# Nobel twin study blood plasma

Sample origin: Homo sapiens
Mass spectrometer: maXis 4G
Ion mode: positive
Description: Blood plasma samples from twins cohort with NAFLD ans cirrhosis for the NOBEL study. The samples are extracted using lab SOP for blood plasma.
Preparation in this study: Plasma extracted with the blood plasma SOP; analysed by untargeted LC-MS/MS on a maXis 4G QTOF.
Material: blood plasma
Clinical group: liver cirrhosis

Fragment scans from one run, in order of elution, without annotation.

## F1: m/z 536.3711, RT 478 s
    80.949 | 105
    104.053 | 105
    104.109 | 207
    122.105 | 108
    123.112 | 114
    161.092 | 142
    166.063 | 105
    172.872 | 105
    174.879 | 123
    184.073 | 969
    184.943 | 148
    185.076 | 108
    207.027 | 173
    232.150 | 154
    232.982 | 130
    237.112 | 198
    245.132 | 111
    249.178 | 123
    252.889 | 133
    258.114 | 130
    279.137 | 114
    294.113 | 105
    304.142 | 105
    305.812 | 108
    357.291 | 139
    386.096 | 204
    393.252 | 120
    417.305 | 117
    445.472 | 133
    482.992 | 114
    501.233 | 108
    518.362 | 133
    533.304 | 204
    534.282 | 133
    534.386 | 130
    536.375 | 1000

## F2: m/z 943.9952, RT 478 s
    129.101 | 242
    156.105 | 186
    184.073 | 246
    200.859 | 191
    215.932 | 158
    225.118 | 214
    244.935 | 242
    257.094 | 158
    282.898 | 167
    292.940 | 181
    306.912 | 172
    311.179 | 167
    345.068 | 167
    358.974 | 177
    367.226 | 158
    376.901 | 158
    384.271 | 228
    433.290 | 219
    437.222 | 158
    449.783 | 181
    478.241 | 153
    522.760 | 181
    542.310 | 186
    585.122 | 158
    599.143 | 153
    600.212 | 153
    691.321 | 163
    766.835 | 209
    794.564 | 242
    849.509 | 158
    877.076 | 191
    887.944 | 181
    911.555 | 181
    914.526 | 205
    942.369 | 363
    943.993 | 1000

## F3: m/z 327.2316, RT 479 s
    77.005 | 149
    81.068 | 176
    93.072 | 120
    105.068 | 91
    109.102 | 183
    117.070 | 113
    118.074 | 139
    129.068 | 84
    141.069 | 79
    155.083 | 221
    157.100 | 111
    171.080 | 82
    173.128 | 113
    179.113 | 125
    181.123 | 125
    185.143 | 103
    187.109 | 89
    189.066 | 111
    193.119 | 103
    197.128 | 161
    199.152 | 96
    211.152 | 240
    213.169 | 82
    225.008 | 106
    235.144 | 87
    239.142 | 120
    239.183 | 82
    249.167 | 123
    257.152 | 185
    271.163 | 120
    273.183 | 79
    291.208 | 113
    307.102 | 82
    309.229 | 159
    321.960 | 89
    327.234 | 1000

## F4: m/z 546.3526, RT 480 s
    86.095 | 77
    99.115 | 22
    103.076 | 42
    104.109 | 60
    111.114 | 26
    124.999 | 23
    136.929 | 17
    146.981 | 397
    148.984 | 37
    162.947 | 18
    199.008 | 17
    212.052 | 21
    286.285 | 18
    302.090 | 18
    326.784 | 22
    332.944 | 20
    337.134 | 17
    341.305 | 472
    342.306 | 56
    343.322 | 22
    344.161 | 17
    393.275 | 21
    428.973 | 18
    484.493 | 22
    487.051 | 19
    487.212 | 20
    487.280 | 205
    488.291 | 83
    507.356 | 21
    509.997 | 20
    526.991 | 24
    528.021 | 22
    543.344 | 71
    543.846 | 104
    544.341 | 41
    546.354 | 1000

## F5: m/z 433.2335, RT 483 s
    124.998 | 87
    135.080 | 108
    158.037 | 111
    171.112 | 87
    183.114 | 87
    184.070 | 101
    189.164 | 98
    222.156 | 87
    249.156 | 132
    258.202 | 116
    270.185 | 95
    271.827 | 124
    279.052 | 85
    291.172 | 143
    296.192 | 98
    297.180 | 85
    303.054 | 108
    308.688 | 79
    309.171 | 87
    313.271 | 307
    346.149 | 111
    348.957 | 98
    357.087 | 103
    371.297 | 82
    372.294 | 95
    373.208 | 85
    391.314 | 101
    399.284 | 127
    413.287 | 103
    415.352 | 93
    417.234 | 85
    417.304 | 238
    417.785 | 95
    422.302 | 95
    431.290 | 206
    433.228 | 1000

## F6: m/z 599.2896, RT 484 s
    91.056 | 54
    104.090 | 44
    105.108 | 41
    107.085 | 60
    162.076 | 43
    209.132 | 38
    212.129 | 73
    216.056 | 41
    227.118 | 53
    243.118 | 39
    271.143 | 156
    281.142 | 43
    285.162 | 39
    299.142 | 131
    308.755 | 44
    313.106 | 59
    313.156 | 1000
    314.159 | 246
    315.163 | 62
    335.079 | 48
    341.297 | 92
    342.312 | 118
    349.917 | 48
    353.157 | 43
    365.200 | 45
    366.245 | 40
    405.181 | 43
    421.279 | 53
    466.205 | 53
    496.155 | 48
    505.289 | 46
    516.760 | 40
    524.312 | 46
    528.262 | 75
    584.350 | 50
    591.164 | 49

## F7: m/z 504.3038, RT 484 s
    86.095 | 38
    113.046 | 46
    145.986 | 38
    172.020 | 37
    184.071 | 77
    192.952 | 38
    195.004 | 71
    209.187 | 39
    212.028 | 39
    224.105 | 41
    233.189 | 41
    255.176 | 56
    261.119 | 44
    281.242 | 46
    298.154 | 39
    341.307 | 121
    342.308 | 60
    350.173 | 36
    363.213 | 39
    374.219 | 43
    387.251 | 49
    391.239 | 38
    394.110 | 38
    409.230 | 42
    429.232 | 42
    439.034 | 60
    443.259 | 98
    449.327 | 37
    451.134 | 47
    461.266 | 354
    462.268 | 129
    501.215 | 41
    501.299 | 43
    501.330 | 81
    502.316 | 62
    504.307 | 1000

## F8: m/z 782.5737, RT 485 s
    86.099 | 41
    115.084 | 46
    120.083 | 38
    124.124 | 39
    124.998 | 58
    144.078 | 34
    165.063 | 35
    184.073 | 1000
    185.073 | 80
    187.013 | 47
    192.956 | 44
    213.995 | 34
    235.099 | 35
    250.916 | 33
    293.019 | 38
    301.103 | 39
    363.982 | 34
    372.040 | 38
    397.233 | 56
    398.251 | 55
    436.784 | 34
    448.322 | 35
    465.243 | 43
    482.351 | 41
    548.580 | 44
    551.521 | 32
    567.314 | 41
    569.253 | 55
    595.072 | 36
    597.475 | 58
    616.375 | 33
    625.335 | 39
    685.132 | 45
    689.647 | 35
    772.181 | 54
    780.458 | 40

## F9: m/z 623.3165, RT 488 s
    83.021 | 33
    125.990 | 43
    136.930 | 43
    176.991 | 50
    191.108 | 46
    203.051 | 100
    225.930 | 41
    245.933 | 46
    252.074 | 45
    265.008 | 97
    266.016 | 37
    274.929 | 80
    280.160 | 38
    283.019 | 300
    284.027 | 58
    290.003 | 44
    329.963 | 35
    341.306 | 431
    342.310 | 108
    349.203 | 37
    357.065 | 38
    393.963 | 71
    413.974 | 41
    426.190 | 35
    430.344 | 40
    443.251 | 296
    444.261 | 46
    461.266 | 209
    468.794 | 44
    475.995 | 56
    477.983 | 45
    532.234 | 55
    540.010 | 52
    558.041 | 53
    621.417 | 60
    623.321 | 1000

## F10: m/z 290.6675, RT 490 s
    96.994 | 471
    109.101 | 441
    117.068 | 368
    118.918 | 471
    121.099 | 441
    131.001 | 676
    135.121 | 632
    137.133 | 500
    149.060 | 397
    157.101 | 382
    161.937 | 529
    179.051 | 382
    179.135 | 427
    180.959 | 500
    181.020 | 647
    181.087 | 1000
    184.071 | 926
    195.038 | 441
    196.927 | 662
    199.150 | 500
    199.935 | 647
    213.159 | 412
    216.892 | 529
    218.872 | 368
    232.111 | 427
    237.142 | 574
    240.100 | 971
    241.196 | 544
    249.189 | 515
    253.136 | 412
    260.185 | 382
    273.256 | 618
    282.173 | 559
    289.122 | 529

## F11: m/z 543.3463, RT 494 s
    86.100 | 49
    104.106 | 801
    146.983 | 265
    260.923 | 32
    270.142 | 36
    341.305 | 172
    427.303 | 36
    432.152 | 32
    443.252 | 37
    487.277 | 1000
    488.282 | 152
    491.532 | 42
    498.491 | 129
    507.494 | 58
    531.942 | 30
    543.345 | 623

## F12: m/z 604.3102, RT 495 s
    86.098 | 131
    95.086 | 180
    104.100 | 128
    184.076 | 245
    224.097 | 141
    241.954 | 141
    265.144 | 125
    267.119 | 135
    292.212 | 226
    294.182 | 135
    299.140 | 180
    301.294 | 122
    307.224 | 125
    336.075 | 138
    341.302 | 890
    342.320 | 358
    377.266 | 165
    405.113 | 122
    419.324 | 116
    435.809 | 135
    441.772 | 125
    487.277 | 443
    488.289 | 180
    494.301 | 150
    546.360 | 1000
    547.258 | 156
    547.360 | 165
    548.353 | 128
    561.057 | 177
    565.325 | 180
    566.316 | 177
    567.387 | 165
    583.323 | 229
    602.268 | 183
    602.381 | 122
    604.317 | 349

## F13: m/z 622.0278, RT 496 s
    98.983 | 19
    104.106 | 53
    125.001 | 19
    165.028 | 28
    184.074 | 137
    185.080 | 24
    186.961 | 20
    216.091 | 23
    227.962 | 20
    247.929 | 49
    250.981 | 22
    252.934 | 23
    267.935 | 23
    276.092 | 19
    285.168 | 20
    287.949 | 34
    288.929 | 20
    317.184 | 24
    321.236 | 31
    336.951 | 22
    361.135 | 21
    393.977 | 37
    443.147 | 23
    453.099 | 32
    475.922 | 21
    475.991 | 25
    483.231 | 25
    494.262 | 20
    538.727 | 20
    539.998 | 47
    558.014 | 34
    563.029 | 25
    590.422 | 24
    600.779 | 20
    620.376 | 27
    622.028 | 1000

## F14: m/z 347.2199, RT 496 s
    95.085 | 189
    123.045 | 74
    129.070 | 118
    133.031 | 88
    135.924 | 57
    139.108 | 88
    161.062 | 88
    164.853 | 54
    175.149 | 101
    176.912 | 77
    178.171 | 77
    179.143 | 219
    188.087 | 108
    198.963 | 84
    207.975 | 81
    233.193 | 94
    235.164 | 71
    262.804 | 128
    264.250 | 64
    269.194 | 128
    270.189 | 115
    287.082 | 67
    287.883 | 88
    291.122 | 84
    300.034 | 151
    301.171 | 158
    303.159 | 138
    308.222 | 61
    308.869 | 94
    325.082 | 101
    325.166 | 67
    328.071 | 141
    330.250 | 131
    345.111 | 57
    345.272 | 195
    347.220 | 1000

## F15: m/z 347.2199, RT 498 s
    75.886 | 71
    81.068 | 71
    83.089 | 84
    107.082 | 69
    111.046 | 51
    119.086 | 65
    153.026 | 37
    164.101 | 71
    170.073 | 41
    179.134 | 55
    184.836 | 43
    185.140 | 69
    187.110 | 67
    195.068 | 61
    203.180 | 47
    204.926 | 63
    239.138 | 69
    247.211 | 67
    255.112 | 51
    257.188 | 43
    259.096 | 59
    260.208 | 29
    267.269 | 59
    284.923 | 57
    285.277 | 112
    303.165 | 53
    307.160 | 67
    318.107 | 65
    318.691 | 84
    327.263 | 47
    330.294 | 41
    345.137 | 63
    345.183 | 43
    345.226 | 57
    345.267 | 88
    347.221 | 1000

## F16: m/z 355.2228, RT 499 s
    79.055 | 63
    95.084 | 86
    109.025 | 61
    115.076 | 88
    121.104 | 124
    126.001 | 79
    147.086 | 86
    163.115 | 81
    177.162 | 84
    179.133 | 72
    196.201 | 79
    201.162 | 63
    206.115 | 66
    211.134 | 84
    224.192 | 97
    227.040 | 79
    230.088 | 88
    230.140 | 79
    261.238 | 75
    262.251 | 109
    265.025 | 68
    270.915 | 66
    283.120 | 66
    289.251 | 86
    293.125 | 97
    293.212 | 54
    293.249 | 66
    301.172 | 134
    331.292 | 111
    339.228 | 70
    347.172 | 167
    350.323 | 81
    351.704 | 63
    353.154 | 115
    353.238 | 72
    355.226 | 1000

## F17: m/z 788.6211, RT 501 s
    81.046 | 43
    83.022 | 34
    104.107 | 53
    125.001 | 68
    184.072 | 1000
    185.075 | 47
    294.210 | 32
    333.236 | 45
    364.805 | 36
    407.176 | 45
    476.187 | 37
    481.250 | 38
    488.319 | 44
    489.652 | 33
    524.378 | 35
    647.753 | 31
    725.587 | 30
    784.586 | 127
    785.549 | 38
    785.642 | 54
    786.598 | 82
    786.659 | 47
    788.613 | 246

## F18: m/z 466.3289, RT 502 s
    109.101 | 12
    124.018 | 14
    142.025 | 14
    155.008 | 20
    198.048 | 12
    294.316 | 379
    295.319 | 76
    312.326 | 102
    313.331 | 38
    333.246 | 12
    392.290 | 28
    393.296 | 14
    423.288 | 44
    429.330 | 18
    448.320 | 83
    449.323 | 16
    466.330 | 1000

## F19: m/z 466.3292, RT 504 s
    117.068 | 69
    119.084 | 100
    121.100 | 96
    123.115 | 127
    149.020 | 74
    155.016 | 71
    159.115 | 124
    175.145 | 67
    184.076 | 93
    184.122 | 77
    203.144 | 74
    207.117 | 87
    221.149 | 82
    221.186 | 90
    222.164 | 69
    257.223 | 67
    265.219 | 90
    294.315 | 369
    295.308 | 93
    312.320 | 117
    313.333 | 100
    317.251 | 66
    332.823 | 75
    392.299 | 77
    411.326 | 135
    419.349 | 66
    423.253 | 127
    429.296 | 67
    429.330 | 149
    446.334 | 108
    447.350 | 122
    448.323 | 141
    449.384 | 85
    463.344 | 111
    464.348 | 119
    466.333 | 1000

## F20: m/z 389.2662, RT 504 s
    103.038 | 33
    118.073 | 37
    129.071 | 46
    150.024 | 59
    155.014 | 40
    163.146 | 63
    173.095 | 40
    187.146 | 40
    197.130 | 26
    207.106 | 72
    208.882 | 39
    216.953 | 41
    236.970 | 56
    247.961 | 40
    257.122 | 44
    281.107 | 41
    281.234 | 53
    292.173 | 37
    295.100 | 31
    295.187 | 36
    299.053 | 30
    299.204 | 52
    302.184 | 56
    309.275 | 29
    320.182 | 26
    321.965 | 20
    329.185 | 56
    345.184 | 23
    345.282 | 46
    369.207 | 46
    373.278 | 46
    382.287 | 74
    387.256 | 252
    389.269 | 1000

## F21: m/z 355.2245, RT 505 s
    77.004 | 101
    81.068 | 140
    83.086 | 133
    85.100 | 107
    115.962 | 104
    131.864 | 143
    137.094 | 84
    139.159 | 58
    142.948 | 81
    145.100 | 117
    176.991 | 149
    184.076 | 143
    184.955 | 101
    185.049 | 169
    185.076 | 91
    199.078 | 52
    200.979 | 182
    202.873 | 123
    212.967 | 149
    220.020 | 75
    230.142 | 104
    248.162 | 136
    251.128 | 110
    258.071 | 101
    259.083 | 91
    264.268 | 97
    271.136 | 114
    275.206 | 65
    289.105 | 78
    294.206 | 84
    324.105 | 55
    325.697 | 156
    331.302 | 123
    337.280 | 68
    338.941 | 117
    355.220 | 1000

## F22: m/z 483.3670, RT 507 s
    86.062 | 551
    105.072 | 408
    117.068 | 428
    121.103 | 418
    131.080 | 367
    139.113 | 388
    141.125 | 347
    169.126 | 510
    175.107 | 398
    184.075 | 367
    204.945 | 449
    219.172 | 418
    245.215 | 490
    249.218 | 643
    252.049 | 408
    257.224 | 521
    273.231 | 388
    275.949 | 428
    289.225 | 398
    302.793 | 388
    309.179 | 388
    313.251 | 357
    318.250 | 521
    322.295 | 510
    325.214 | 449
    338.270 | 418
    429.330 | 551
    442.843 | 479
    447.348 | 1000
    448.354 | 643
    463.362 | 459
    467.366 | 531
    469.340 | 388
    480.983 | 439
    481.180 | 602
    481.291 | 398

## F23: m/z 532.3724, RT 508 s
    83.050 | 130
    86.096 | 325
    99.081 | 101
    104.106 | 553
    105.112 | 109
    146.982 | 101
    167.106 | 107
    177.028 | 127
    185.133 | 88
    191.100 | 107
    225.018 | 94
    230.934 | 88
    279.126 | 107
    305.172 | 125
    307.192 | 166
    309.224 | 166
    335.276 | 88
    335.293 | 107
    336.134 | 88
    403.956 | 99
    405.173 | 104
    471.271 | 151
    472.197 | 88
    473.295 | 577
    474.298 | 265
    495.245 | 112
    499.006 | 101
    499.700 | 88
    503.001 | 166
    505.239 | 99
    505.347 | 99
    508.030 | 91
    511.321 | 130
    529.345 | 304
    530.351 | 436
    532.375 | 1000

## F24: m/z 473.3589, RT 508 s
    93.071 | 491
    109.100 | 368
    121.101 | 640
    123.043 | 298
    123.116 | 465
    137.133 | 325
    145.099 | 307
    149.098 | 535
    149.129 | 351
    159.122 | 386
    163.151 | 1000
    180.952 | 316
    184.076 | 859
    187.053 | 412
    202.099 | 360
    205.193 | 693
    207.131 | 316
    209.044 | 325
    211.152 | 333
    225.122 | 298
    241.157 | 342
    243.139 | 351
    251.200 | 482
    267.206 | 325
    302.218 | 377
    311.204 | 333
    319.210 | 421
    333.231 | 298
    339.001 | 316
    347.242 | 351
    365.273 | 325
    369.123 | 316
    377.264 | 447
    402.178 | 438
    437.333 | 325
    456.218 | 316

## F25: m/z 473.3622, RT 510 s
    86.095 | 132
    93.068 | 92
    95.077 | 61
    95.088 | 68
    99.991 | 70
    107.087 | 76
    120.090 | 61
    125.096 | 81
    140.066 | 178
    155.089 | 65
    158.992 | 68
    173.137 | 107
    175.119 | 65
    177.950 | 61
    189.163 | 72
    193.188 | 61
    197.098 | 64
    203.171 | 65
    207.138 | 129
    213.047 | 64
    216.156 | 70
    231.213 | 75
    291.057 | 62
    294.199 | 64
    313.192 | 62
    313.289 | 62
    333.312 | 64
    339.211 | 65
    367.240 | 67
    371.687 | 78
    377.267 | 137
    411.290 | 73
    427.363 | 67
    455.354 | 170
    456.354 | 96
    473.363 | 1000

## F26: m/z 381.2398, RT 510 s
    84.045 | 126
    97.064 | 111
    123.081 | 96
    123.105 | 99
    127.031 | 86
    129.070 | 83
    151.111 | 104
    153.106 | 104
    160.117 | 91
    163.141 | 91
    170.965 | 83
    175.144 | 109
    176.084 | 91
    177.124 | 73
    184.073 | 106
    191.136 | 81
    205.161 | 83
    205.192 | 111
    223.169 | 104
    231.220 | 162
    249.185 | 83
    259.209 | 106
    301.050 | 88
    315.266 | 86
    331.403 | 96
    333.131 | 73
    333.281 | 114
    334.291 | 76
    338.340 | 78
    341.121 | 83
    343.263 | 136
    361.194 | 93
    361.270 | 93
    375.269 | 81
    379.232 | 162
    381.240 | 1000

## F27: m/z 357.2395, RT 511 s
    93.069 | 39
    95.078 | 44
    102.054 | 47
    104.061 | 59
    129.072 | 59
    147.107 | 72
    158.966 | 39
    169.099 | 78
    177.124 | 38
    178.096 | 52
    178.887 | 49
    181.098 | 52
    185.009 | 75
    199.031 | 56
    220.934 | 44
    222.133 | 39
    239.095 | 117
    239.238 | 41
    253.113 | 47
    261.256 | 64
    279.220 | 47
    292.948 | 56
    293.276 | 69
    295.866 | 44
    297.116 | 47
    299.259 | 44
    303.097 | 52
    320.232 | 52
    339.204 | 50
    339.245 | 110
    339.289 | 56
    340.225 | 56
    341.236 | 63
    355.239 | 56
    355.286 | 330
    357.240 | 1000

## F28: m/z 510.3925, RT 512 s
    86.095 | 78
    97.102 | 74
    104.105 | 427
    106.068 | 107
    124.114 | 70
    125.001 | 414
    126.002 | 70
    130.070 | 74
    133.099 | 76
    134.103 | 68
    159.047 | 76
    183.116 | 68
    184.071 | 451
    188.151 | 70
    193.082 | 76
    223.168 | 141
    227.142 | 70
    228.158 | 93
    254.212 | 68
    267.126 | 87
    279.236 | 72
    284.197 | 86
    296.203 | 78
    309.229 | 83
    357.156 | 113
    422.261 | 72
    473.356 | 113
    476.009 | 83
    489.349 | 215
    490.350 | 135
    494.067 | 91
    501.287 | 76
    507.309 | 135
    507.369 | 145
    508.376 | 1000
    510.395 | 819

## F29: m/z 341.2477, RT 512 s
    81.069 | 157
    85.006 | 144
    93.073 | 148
    117.069 | 287
    119.078 | 161
    130.070 | 179
    135.118 | 152
    143.087 | 273
    151.150 | 256
    156.094 | 175
    161.065 | 157
    170.102 | 161
    171.124 | 215
    173.131 | 157
    178.016 | 179
    181.088 | 148
    195.119 | 152
    197.131 | 256
    207.135 | 144
    211.145 | 144
    213.127 | 175
    217.986 | 193
    227.144 | 193
    228.140 | 170
    230.102 | 233
    231.136 | 179
    235.144 | 197
    243.216 | 247
    267.171 | 206
    267.211 | 417
    281.200 | 157
    289.245 | 152
    323.272 | 247
    325.219 | 166
    339.348 | 157
    341.248 | 1000

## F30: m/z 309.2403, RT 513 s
    80.945 | 74
    81.069 | 82
    82.026 | 84
    83.022 | 87
    95.085 | 84
    138.071 | 82
    138.133 | 107
    143.083 | 92
    151.112 | 87
    165.066 | 66
    167.015 | 49
    177.126 | 84
    190.995 | 107
    243.788 | 69
    257.187 | 64
    274.036 | 110
    275.046 | 107
    278.228 | 72
    282.144 | 82
    291.237 | 46
    300.170 | 128
    304.923 | 51
    307.266 | 102
    309.239 | 1000

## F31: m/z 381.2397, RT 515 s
    112.049 | 79
    121.102 | 87
    155.085 | 41
    159.123 | 73
    180.956 | 69
    184.074 | 65
    187.146 | 49
    193.088 | 65
    197.045 | 99
    197.136 | 81
    217.192 | 53
    225.051 | 53
    235.076 | 93
    261.116 | 73
    270.886 | 45
    271.153 | 47
    284.089 | 63
    284.999 | 61
    292.197 | 57
    317.274 | 67
    321.242 | 57
    321.281 | 47
    325.204 | 65
    333.278 | 53
    335.693 | 65
    336.330 | 57
    338.208 | 47
    343.227 | 61
    361.185 | 30
    379.093 | 103
    379.198 | 49
    379.309 | 61
    381.238 | 1000

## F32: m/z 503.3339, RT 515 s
    110.017 | 59
    124.999 | 122
    135.116 | 57
    138.905 | 59
    145.102 | 77
    147.118 | 59
    155.076 | 77
    155.098 | 63
    161.130 | 86
    176.986 | 72
    183.118 | 57
    184.060 | 57
    201.158 | 61
    203.078 | 56
    221.134 | 66
    225.158 | 65
    259.096 | 57
    264.270 | 54
    275.195 | 72
    279.232 | 77
    282.246 | 65
    294.912 | 54
    300.245 | 81
    357.239 | 61
    372.936 | 74
    423.275 | 106
    444.763 | 57
    457.217 | 70
    465.263 | 61
    465.375 | 113
    466.370 | 57
    467.380 | 56
    483.381 | 113
    495.114 | 75
    501.394 | 303
    503.337 | 1000

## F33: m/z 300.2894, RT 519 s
    83.086 | 179
    91.053 | 151
    97.099 | 106
    107.085 | 131
    109.100 | 106
    120.087 | 51
    146.096 | 144
    147.109 | 144
    173.135 | 77
    183.171 | 125
    185.043 | 77
    197.133 | 173
    215.131 | 96
    223.203 | 74
    225.027 | 64
    242.837 | 112
    256.986 | 70
    263.242 | 141
    267.984 | 135
    282.274 | 99
    283.263 | 58
    300.292 | 1000

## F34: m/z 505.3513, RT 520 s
    81.071 | 175
    87.101 | 108
    124.122 | 97
    131.084 | 111
    184.074 | 163
    193.099 | 224
    197.098 | 97
    205.025 | 102
    213.161 | 141
    227.138 | 125
    236.835 | 100
    245.144 | 141
    245.231 | 139
    253.086 | 108
    273.114 | 139
    283.187 | 258
    284.188 | 150
    333.269 | 130
    336.219 | 116
    339.239 | 141
    355.272 | 97
    361.236 | 152
    363.756 | 136
    365.177 | 150
    389.299 | 97
    412.227 | 102
    427.131 | 97
    466.245 | 108
    467.377 | 102
    470.326 | 175
    489.353 | 125
    494.835 | 147
    495.309 | 97
    502.174 | 105
    503.322 | 274
    505.348 | 1000

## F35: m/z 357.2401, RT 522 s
    92.057 | 11
    97.098 | 15
    99.079 | 16
    115.020 | 14
    117.073 | 18
    125.123 | 21
    136.083 | 16
    141.066 | 15
    145.104 | 17
    159.118 | 18
    173.120 | 18
    174.096 | 16
    178.896 | 11
    201.129 | 26
    205.202 | 12
    219.204 | 10
    224.059 | 16
    233.161 | 21
    240.019 | 11
    262.152 | 11
    285.175 | 13
    286.883 | 14
    288.882 | 18
    295.999 | 13
    299.165 | 13
    299.256 | 11
    316.286 | 14
    322.945 | 12
    323.188 | 17
    332.084 | 18
    332.140 | 11
    339.179 | 14
    354.928 | 13
    355.231 | 24
    355.283 | 39
    357.240 | 1000

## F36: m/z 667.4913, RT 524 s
    333.240 | 208
    357.241 | 1000
    358.244 | 233

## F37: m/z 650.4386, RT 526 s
    125.000 | 70
    184.073 | 1000
    185.075 | 75
    334.245 | 35
    650.442 | 520

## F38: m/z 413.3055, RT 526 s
    95.081 | 44
    99.080 | 69
    101.075 | 50
    105.067 | 54
    109.097 | 93
    128.060 | 61
    146.073 | 44
    147.076 | 50
    149.095 | 85
    161.099 | 85
    162.099 | 50
    173.098 | 81
    180.925 | 45
    182.082 | 49
    186.133 | 53
    187.047 | 48
    210.950 | 45
    220.883 | 50
    227.140 | 106
    255.210 | 45
    264.858 | 44
    277.220 | 200
    307.243 | 48
    317.189 | 44
    318.075 | 45
    337.205 | 66
    338.215 | 46
    351.871 | 45
    367.302 | 119
    377.300 | 46
    391.004 | 50
    398.312 | 48
    411.195 | 50
    411.242 | 42
    411.288 | 90
    413.307 | 1000

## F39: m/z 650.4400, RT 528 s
    124.999 | 86
    184.073 | 1000
    185.079 | 43
    650.443 | 618

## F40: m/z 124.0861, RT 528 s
    105.854 | 46
    124.087 | 1000
